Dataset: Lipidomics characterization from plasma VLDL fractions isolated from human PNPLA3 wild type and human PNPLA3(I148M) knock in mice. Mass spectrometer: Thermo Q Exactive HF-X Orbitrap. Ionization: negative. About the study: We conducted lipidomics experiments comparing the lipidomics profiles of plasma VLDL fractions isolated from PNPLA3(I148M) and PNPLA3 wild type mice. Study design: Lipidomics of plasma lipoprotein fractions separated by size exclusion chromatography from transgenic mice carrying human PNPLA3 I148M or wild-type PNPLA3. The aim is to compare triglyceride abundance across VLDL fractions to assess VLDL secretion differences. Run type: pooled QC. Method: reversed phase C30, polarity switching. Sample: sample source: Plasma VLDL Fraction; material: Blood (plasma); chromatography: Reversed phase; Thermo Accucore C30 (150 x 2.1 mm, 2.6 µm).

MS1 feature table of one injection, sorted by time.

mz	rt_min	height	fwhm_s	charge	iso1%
236.9299	23.14	1.4e5	10	-	-
358.0872	23.14	1.4e5	8	-	-
542.8560	23.14	1.3e5	21	-	-
486.9524	23.14	1.2e5	14	-	-
444.9735	23.14	1.2e5	18	-	-
1201.0268	23.14	1.2e5	11	-	-
317.0969	23.14	1.2e5	15	-	-
1866.9457	23.15	2.6e5	45	-	-
224.8697	23.15	2.6e5	5	-	-
345.2640	23.15	1.5e5	44	-	-
1012.8756	23.15	1.4e5	32	-	-
865.8505	23.15	1.4e5	20	-	-
269.1400	23.15	1.2e5	12	-	-
315.1429	23.15	1.1e5	10	-	-
920.9098	23.16	2.7e5	174	-	-
258.1215	23.16	1.4e5	4	-	-
876.8845	23.16	1.3e5	9	-	-
683.6458	23.16	1.0e5	7	-	-
804.8276	23.18	1.9e5	48	-	-
721.7097	23.18	1.9e5	29	-	-
837.8189	23.18	1.8e5	57	-	-
773.6439	23.18	1.1e5	7	-	-
874.9067	23.19	2.1e5	60	-	-
905.8906	23.19	1.7e5	8	-	-
426.4042	23.19	1.6e5	11	-	-
773.8135	23.19	1.6e5	6	-	-
284.9429	23.19	1.5e5	14	-	-
877.8587	23.19	1.3e5	11	-	-
522.9116	23.19	1.3e5	22	-	-
212.9877	23.19	1.2e5	11	-	-
303.9142	23.19	1.1e5	27	-	-
1127.0086	23.21	3.2e5	55	-	-
665.6271	23.21	1.8e5	10	-	-
893.8808	23.21	1.7e5	24	-	-
829.8771	23.21	1.2e5	18	-	-
586.5355	23.21	1.2e5	22	-	-
557.8344	23.22	2.3e5	9	-	-
571.5190	23.22	1.5e5	27	-	-
456.4151	23.22	1.3e5	18	-	-
550.8804	23.24	3.7e5	30	-	-
748.6216	23.24	1.7e5	11	-	-
278.1111	23.24	1.5e5	14	-	-
933.9229	23.24	1.2e5	22	-	-
1071.9465	23.25	1.6e5	28	-	-
582.5369	23.25	1.1e5	9	-	-
371.9020	23.25	1.1e5	9	-	-
892.8786	23.27	3.6e5	150	-	-
553.4827	23.27	1.6e5	76	-	-
1014.0618	23.27	1.3e5	4	1	93
494.9712	23.27	1.2e5	11	-	-
213.0992	23.27	1.0e5	18	-	-
401.3265	23.28	1.4e5	40	-	-
315.0820	23.28	1.3e5	18	-	-
249.0097	23.30	2.8e5	11	-	-
300.9762	23.30	2.2e5	27	-	-
314.1091	23.30	1.5e5	18	-	-
486.9520	23.30	1.3e5	10	-	-
685.5907	23.30	1.3e5	3	-	-
554.5054	23.30	1.3e5	25	-	-
975.9691	23.31	1.8e5	45	-	-
609.5869	23.31	1.5e5	31	-	-
822.8005	23.31	1.5e5	32	-	-
313.0466	23.31	1.5e5	17	-	-
843.8931	23.31	1.4e5	5	-	-
1965.9374	23.33	2.4e5	36	-	-
594.5925	23.33	1.8e5	19	-	-
698.6631	23.33	1.1e5	6	-	-
973.0158	23.34	1.8e5	19	-	-
378.9187	23.34	1.3e5	26	-	-
876.8864	23.34	1.1e5	15	-	-
1201.0269	23.34	1.1e5	7	-	-
492.8565	23.36	1.8e5	99	-	-
773.8132	23.36	1.5e5	7	-	-
992.0016	23.36	1.1e5	10	-	-
294.1795	23.37	1.6e5	23	-	-
508.8689	23.37	1.3e5	30	-	-
367.9073	23.37	1.1e5	24	-	-
371.1689	23.37	9.9e4	14	-	-
249.2193	23.38	1.9e5	28	-	-
250.1596	23.38	1.3e5	15	-	-
373.2949	23.38	1.2e5	9	-	-
713.6217	23.40	3.6e5	77	-	-
506.8725	23.40	1.8e5	133	-	-
472.9114	23.40	1.4e5	35	-	-
269.1403	23.40	1.2e5	8	-	-
572.8229	23.40	1.0e5	9	-	-
1098.9772	23.41	3.1e5	109	-	-
1028.0761	23.41	2.2e5	46	-	-
1210.0988	23.41	1.9e5	36	-	-
250.9808	23.41	1.4e5	11	-	-
204.9702	23.41	1.3e5	18	-	-
470.9138	23.41	9.1e4	6	-	-
557.8344	23.43	1.6e5	6	-	-
1156.0403	23.43	1.5e5	43	-	-
490.8589	23.43	1.4e5	35	-	-
384.0840	23.43	1.2e5	14	-	-
244.1067	23.43	1.1e5	8	-	-
1172.9965	23.43	1.1e5	14	-	-
548.8828	23.43	1.0e5	8	-	-
317.2321	23.43	9.0e4	17	-	-
329.1586	23.44	1.8e5	23	-	-
249.2130	23.44	1.8e5	13	-	-
1229.0562	23.44	1.7e5	6	-	-
584.8413	23.44	1.7e5	11	-	-
865.8494	23.44	1.5e5	15	-	-
365.1351	23.44	1.1e5	8	-	-
710.6764	23.46	2.9e5	25	-	-
300.9762	23.46	1.5e5	25	-	-
394.9764	23.46	1.3e5	6	-	-
530.4708	23.46	9.9e4	6	-	-
599.5514	23.47	1.5e5	19	-	-
610.5674	23.49	1.8e5	8	-	-
426.9513	23.49	1.6e5	38	-	-
843.8927	23.49	1.4e5	11	-	-
665.6498	23.49	1.4e5	31	-	-
467.9484	23.49	1.3e5	30	-	-
766.7375	23.50	2.1e5	181	-	-
236.9299	23.50	1.3e5	13	-	-
1366.9804	23.50	1.3e5	7	-	-
248.8302	23.50	1.3e5	8	-	-
231.1101	23.52	1.8e5	44	-	-
1184.0717	23.52	1.1e5	6	-	-
959.0019	23.53	1.7e5	45	-	-
567.4987	23.53	1.4e5	7	-	-
341.1588	23.53	1.1e5	7	-	-
309.1712	23.53	1.0e5	12	-	-
386.1302	23.55	1.3e5	14	-	-
1029.0794	23.55	1.2e5	13	-	-
1211.1016	23.56	1.5e5	12	-	-
685.5901	23.56	1.5e5	12	-	-
973.0174	23.56	1.4e5	9	-	-
248.8268	23.56	1.2e5	15	-	-
284.9430	23.56	1.1e5	11	-	-
829.8771	23.56	9.8e4	7	-	-
642.5994	23.56	8.9e4	16	-	-
1056.1066	23.56	8.9e4	5	-	-
773.8143	23.57	1.6e5	7	-	-
542.8554	23.57	1.3e5	15	-	-
469.4270	23.57	1.2e5	11	-	-
429.3575	23.59	2.4e5	26	-	-
554.5059	23.59	1.5e5	17	-	-
504.8774	23.59	1.3e5	59	-	-
239.1294	23.59	1.3e5	20	-	-
315.1425	23.59	1.2e5	17	-	-
301.5243	23.59	1.2e5	10	-	-
369.3380	23.59	1.0e5	15	-	-
490.8594	23.60	1.2e5	17	-	-
470.9136	23.60	1.1e5	9	-	-
294.1796	23.62	2.3e5	10	-	-
485.1621	23.62	1.6e5	22	-	-
384.0832	23.62	1.1e5	13	-	-
456.8981	23.63	1.9e5	57	-	-
815.8610	23.63	1.6e5	24	-	-
278.1111	23.63	1.3e5	12	-	-
1071.9459	23.63	1.2e5	9	-	-
865.8495	23.65	2.1e5	10	-	-
500.9068	23.65	1.7e5	148	-	-
963.9689	23.65	1.7e5	9	-	-
287.0695	23.65	1.5e5	11	-	-
656.9490	23.65	1.2e5	13	-	-
715.6140	23.65	1.2e5	9	-	-
472.9112	23.65	1.1e5	11	-	-
244.1068	23.65	1.0e5	6	-	-
508.8943	23.66	1.5e5	9	-	-
232.9319	23.66	1.5e5	16	-	-
401.3264	23.66	1.1e5	10	-	-
294.9528	23.66	1.1e5	8	-	-
300.0819	23.66	1.0e5	4	-	-
443.3735	23.68	2.2e5	208	-	-
426.4042	23.68	1.8e5	16	-	-
721.7098	23.68	1.4e5	19	-	-
710.6473	23.68	1.3e5	6	-	-
665.6272	23.68	1.3e5	7	-	-
273.1207	23.68	1.3e5	12	-	-
614.5669	23.68	1.1e5	20	-	-
317.2320	23.68	1.1e5	9	-	-
471.9436	23.68	9.6e4	6	-	-
948.9414	23.69	1.9e5	58	-	-
1201.0259	23.69	1.4e5	12	-	-
586.5347	23.69	1.2e5	17	-	-
594.5919	23.69	1.2e5	8	-	-
727.6014	23.71	2.4e5	48	-	-
637.5961	23.71	1.9e5	8	-	-
221.1544	23.71	1.9e5	77	-	-
426.9853	23.71	1.7e5	29	-	-
526.4751	23.71	1.6e5	5	-	-
358.0872	23.71	1.3e5	30	-	-
513.4320	23.71	1.1e5	9	-	-
821.7969	23.72	2.8e5	62	-	-
1171.9924	23.72	1.6e5	55	1	79
250.1597	23.72	1.6e5	40	-	-
522.9119	23.72	1.3e5	24	-	-
371.9017	23.72	1.2e5	5	-	-
595.5292	23.72	1.2e5	14	-	-
213.0991	23.72	1.1e5	13	-	-
670.6283	23.72	1.1e5	7	-	-
345.2638	23.72	9.9e4	11	-	-
1266.9848	23.73	9.4e4	4	-	-
1000.0442	23.75	1.8e5	56	-	-
973.0170	23.75	1.6e5	26	-	-
344.0907	23.75	1.3e5	4	-	-
599.5519	23.75	1.2e5	10	-	-
201.1131	23.76	1.2e5	31	-	-
935.9402	23.78	1.5e5	5	-	-
877.8591	23.78	1.4e5	24	-	-
490.9627	23.78	1.4e5	15	-	-
748.6211	23.78	1.3e5	19	-	-
543.4877	23.78	1.2e5	10	-	-
230.0417	23.78	1.2e5	7	-	-
200.9191	23.78	1.0e5	11	-	-
444.9735	23.78	1.0e5	8	-	-
539.4679	23.79	2.2e5	8	-	-
1211.1013	23.79	1.6e5	12	-	-
594.5921	23.79	1.4e5	16	-	-
1015.0629	23.79	1.3e5	5	-	-
581.5128	23.79	1.2e5	8	-	-
367.9072	23.79	1.1e5	9	-	-
394.9764	23.79	1.1e5	23	-	-
253.0892	23.79	9.7e4	10	-	-
212.9878	23.79	9.6e4	9	-	-
466.9447	23.81	1.8e5	47	-	-
229.0375	23.81	1.7e5	71	-	-
794.7692	23.81	1.7e5	71	-	-
1239.1334	23.81	1.1e5	8	-	-
215.1282	23.81	8.7e4	10	-	-
865.8494	23.82	1.9e5	90	-	-
822.8007	23.82	1.8e5	10	-	-
930.9707	23.82	1.5e5	13	-	-
1165.9878	23.82	1.3e5	9	-	-
738.7064	23.84	3.2e5	29	-	-
809.7866	23.84	2.6e5	30	-	-
1183.0708	23.84	2.2e5	65	-	-
792.7915	23.84	1.9e5	14	-	-
554.5053	23.84	1.5e5	19	-	-
269.1401	23.84	1.4e5	15	-	-
1229.0589	23.84	1.3e5	9	-	-
1173.9960	23.84	1.2e5	6	-	-
963.9702	23.85	1.9e5	33	-	-
763.6067	23.85	1.1e5	8	-	-
371.1686	23.87	1.4e5	12	-	-
274.9767	23.87	1.2e5	9	-	-
245.9891	23.87	1.1e5	9	-	-
315.0825	23.87	9.5e4	3	-	-
637.6181	23.88	1.7e5	17	-	-
236.9299	23.88	1.3e5	6	-	-
548.8833	23.89	9.8e4	5	-	-
470.9137	23.89	9.4e4	5	-	-
1184.0702	23.91	1.2e5	6	-	-
294.9525	23.91	8.8e4	8	-	-
1965.9364	23.92	2.2e5	24	-	-
248.8301	23.92	1.6e5	17	-	-
494.8531	23.92	1.4e5	12	-	-
876.8863	23.92	1.1e5	7	-	-
572.8225	23.94	9.7e4	14	-	-
542.8563	23.94	8.6e4	10	-	-
227.0283	23.95	1.7e5	64	-	-
229.0507	23.95	1.6e5	30	-	-
249.0091	23.97	2.3e5	10	-	-
1099.9768	23.97	2.1e5	35	-	-
249.2135	23.97	2.1e5	9	-	-
386.1303	23.97	1.8e5	44	-	-
232.9318	23.97	1.6e5	32	-	-
1171.9931	23.97	1.6e5	9	-	-
1143.9650	23.97	1.1e5	7	-	-
260.8525	23.97	1.1e5	5	-	-
435.8948	23.97	8.5e4	9	-	-
224.8699	23.98	1.9e5	8	-	-
358.0872	23.98	1.5e5	13	-	-
486.9527	23.98	1.4e5	24	-	-
289.2003	23.98	1.2e5	10	-	-
1182.0680	24.00	2.4e5	82	-	-
294.1795	24.00	1.8e5	43	-	-
1200.0230	24.00	1.6e5	5	-	-
757.6484	24.00	1.5e5	17	-	-
300.0819	24.00	1.5e5	16	-	-
371.1688	24.00	1.4e5	8	-	-
511.4368	24.00	1.3e5	31	-	-
802.8488	24.00	1.2e5	9	-	-
1165.9867	24.00	1.1e5	6	-	-
384.9491	24.00	1.1e5	35	-	-
444.9733	24.00	9.4e4	7	-	-
1265.9827	24.01	2.3e5	33	-	-
837.8178	24.01	2.0e5	67	-	-
650.6553	24.01	1.8e5	20	-	-
412.3886	24.01	1.3e5	9	-	-
655.6140	24.01	1.1e5	16	-	-
227.1152	24.01	8.9e4	23	-	-
369.3380	24.01	8.8e4	7	-	-
209.1544	24.02	2.9e5	232	-	-
249.2193	24.02	1.9e5	34	-	-
552.5452	24.02	1.6e5	7	-	-
401.3262	24.02	1.6e5	15	-	-
877.8594	24.02	1.4e5	16	-	-
614.5669	24.02	1.1e5	16	-	-
781.7552	24.04	2.5e5	30	-	-
893.8806	24.04	1.4e5	30	-	-
399.9600	24.04	1.3e5	11	-	-
244.1068	24.04	1.2e5	5	-	-
315.0820	24.04	1.1e5	7	-	-
442.8949	24.05	1.7e5	47	-	-
301.5245	24.05	1.2e5	8	-	-
1071.9460	24.05	1.2e5	9	-	-
829.8763	24.05	1.1e5	5	-	-
556.8708	24.07	1.4e5	11	-	-
285.9676	24.07	1.4e5	11	-	-
850.8304	24.07	1.1e5	7	-	-
792.7906	24.08	1.9e5	7	-	-
930.9699	24.08	1.7e5	16	-	-
526.4747	24.08	1.5e5	23	-	-
584.8412	24.08	1.2e5	18	-	-
345.2638	24.10	1.5e5	16	-	-
278.1111	24.11	1.4e5	10	-	-
308.9966	24.11	9.9e4	13	-	-
804.8271	24.13	1.8e5	10	-	-
1128.0091	24.14	1.7e5	59	-	-
300.9763	24.14	1.4e5	19	-	-
204.9701	24.14	1.3e5	14	-	-
505.9040	24.14	1.1e5	10	-	-
581.5125	24.14	9.8e4	4	-	-
378.9189	24.15	1.4e5	32	-	-
426.4043	24.15	1.4e5	17	-	-
1172.9963	24.15	1.1e5	22	-	-
622.6241	24.17	1.5e5	6	-	-
373.2953	24.17	1.3e5	7	-	-
486.9520	24.17	1.1e5	6	-	-
578.8708	24.17	8.5e4	9	-	-
414.1250	24.18	2.1e5	70	-	-
472.9364	24.18	1.6e5	33	-	-
1211.1026	24.18	1.5e5	6	-	-
815.8607	24.18	1.5e5	23	-	-
427.1565	24.18	1.3e5	28	-	-
848.8536	24.18	1.3e5	14	-	-
257.1255	24.18	1.0e5	11	-	-
608.6083	24.20	2.0e5	69	-	-
287.0698	24.20	2.0e5	31	-	-
221.1545	24.20	1.8e5	19	-	-
201.1131	24.20	1.7e5	24	-	-
246.9776	24.20	1.6e5	64	-	-
543.4893	24.20	1.5e5	15	-	-
292.0905	24.20	1.5e5	18	-	-
330.9805	24.20	1.4e5	9	-	-
384.9226	24.20	1.3e5	6	-	-
294.9533	24.20	1.2e5	15	-	-
586.5356	24.20	1.2e5	5	-	-
331.1129	24.20	1.1e5	6	-	-
609.5867	24.21	1.6e5	15	-	-
460.8921	24.21	1.4e5	14	-	-
919.9068	24.23	3.3e5	97	-	-
933.9215	24.23	1.4e5	7	-	-
444.9738	24.23	1.2e5	16	-	-
1012.8753	24.23	1.2e5	6	-	-
1143.9623	24.23	1.1e5	5	-	-
642.5997	24.23	1.0e5	14	-	-
457.1672	24.23	9.5e4	16	-	-
854.9623	24.24	2.0e5	29	-	-
485.1623	24.24	1.5e5	6	-	-
905.8916	24.24	1.4e5	24	-	-
203.0206	24.24	9.3e4	4	-	-
466.9449	24.26	1.5e5	10	-	-
748.6216	24.26	1.3e5	15	-	-
582.5374	24.26	1.3e5	10	-	-
494.8529	24.26	1.2e5	20	-	-
510.8822	24.26	1.2e5	3	-	-
456.4149	24.26	1.0e5	19	-	-
369.3379	24.26	1.0e5	10	-	-
472.9126	24.26	8.7e4	5	-	-
525.4520	24.27	2.4e5	73	-	-
484.9552	24.27	2.1e5	118	-	-
1029.8745	24.27	1.8e5	64	-	-
694.9584	24.27	1.4e5	7	-	-
249.1206	24.27	1.4e5	8	-	-
875.8812	24.27	1.3e5	15	-	-
273.1206	24.27	1.0e5	8	-	-
249.0017	24.28	3.0e5	9	-	-
236.9300	24.28	2.0e5	11	-	-
734.7498	24.28	2.0e5	23	-	-
484.4464	24.28	1.8e5	126	-	-
394.9764	24.28	1.5e5	16	-	-
244.1067	24.28	1.2e5	14	-	-
215.1283	24.28	9.8e4	7	-	-
736.7290	24.30	1.6e5	15	-	-
719.5875	24.30	1.5e5	22	-	-
262.1238	24.30	1.3e5	11	-	-
987.0336	24.30	1.2e5	10	-	-
490.9633	24.30	8.8e4	4	-	-
748.7647	24.31	2.2e5	16	-	-
249.1497	24.31	2.1e5	68	-	-
793.6304	24.31	1.9e5	129	-	-
1210.0986	24.31	1.5e5	24	-	-
526.4748	24.31	1.4e5	25	-	-
314.1091	24.31	1.2e5	7	-	-
790.8124	24.33	2.1e5	16	-	-
1071.9464	24.33	1.5e5	12	-	-
776.7967	24.33	1.4e5	12	-	-
204.9699	24.33	1.3e5	10	-	-
727.6495	24.34	1.8e5	44	-	-
794.7689	24.34	1.8e5	23	-	-
229.0506	24.34	1.6e5	17	-	-
248.8277	24.34	1.6e5	18	-	-
548.8832	24.34	1.3e5	16	-	-
